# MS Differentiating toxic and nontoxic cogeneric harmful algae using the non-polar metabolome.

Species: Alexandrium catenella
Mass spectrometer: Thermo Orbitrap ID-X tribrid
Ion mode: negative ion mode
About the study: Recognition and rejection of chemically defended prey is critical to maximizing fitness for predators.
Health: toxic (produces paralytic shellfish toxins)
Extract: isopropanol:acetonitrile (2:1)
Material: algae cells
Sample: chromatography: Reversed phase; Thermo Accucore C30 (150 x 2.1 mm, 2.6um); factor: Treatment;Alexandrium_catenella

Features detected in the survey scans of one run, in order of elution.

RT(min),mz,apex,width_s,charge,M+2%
1.71,355.285,1.0e5,14,-,-
1.71,788.975,1.0e5,5,-,-
1.71,551.033,8.4e4,35,-,-
1.71,1235.720,7.8e4,7,1,-
1.72,674.352,4.6e5,8,1,-
1.72,596.336,3.6e5,8,1,29
1.72,413.270,9.6e4,4,-,-
1.72,598.753,7.8e4,3,-,-
1.73,1144.680,2.2e5,6,1,28
1.73,613.333,9.0e4,7,-,-
1.73,600.751,8.2e4,6,-,-
1.74,573.283,2.2e5,7,1,47
1.74,863.499,2.2e5,4,1,-
1.74,559.312,1.8e5,6,1,-
1.74,547.348,1.4e5,7,-,-
1.74,569.022,1.1e5,10,-,-
1.74,774.452,9.6e4,3,1,-
1.74,537.308,9.3e4,7,-,-
1.75,234.150,4.2e5,5,-,-
1.75,697.290,2.2e5,7,1,-
1.75,608.243,2.0e5,3,-,-
1.75,357.207,1.5e5,7,-,-
1.75,441.253,1.5e5,5,-,-
1.75,720.344,1.4e5,8,-,-
1.75,987.531,8.3e4,6,-,-
1.76,577.301,2.4e5,6,1,-
1.76,651.376,1.1e5,6,1,-
1.76,485.280,8.9e4,6,-,-
1.76,665.041,8.6e4,13,-,-
1.76,326.988,8.6e4,6,-,-
1.76,250.145,3.1e5,5,-,-
1.76,297.244,2.6e5,6,1,-
1.76,197.808,2.0e5,3,-,-
1.76,597.319,1.5e5,4,-,-
1.76,199.805,1.4e5,3,-,-
1.76,629.257,9.0e4,3,-,-
1.76,332.998,8.9e4,53,-,-
1.76,351.008,8.0e4,14,-,-
1.77,195.811,1.4e5,3,-,-
1.77,1053.510,9.4e4,14,1,-
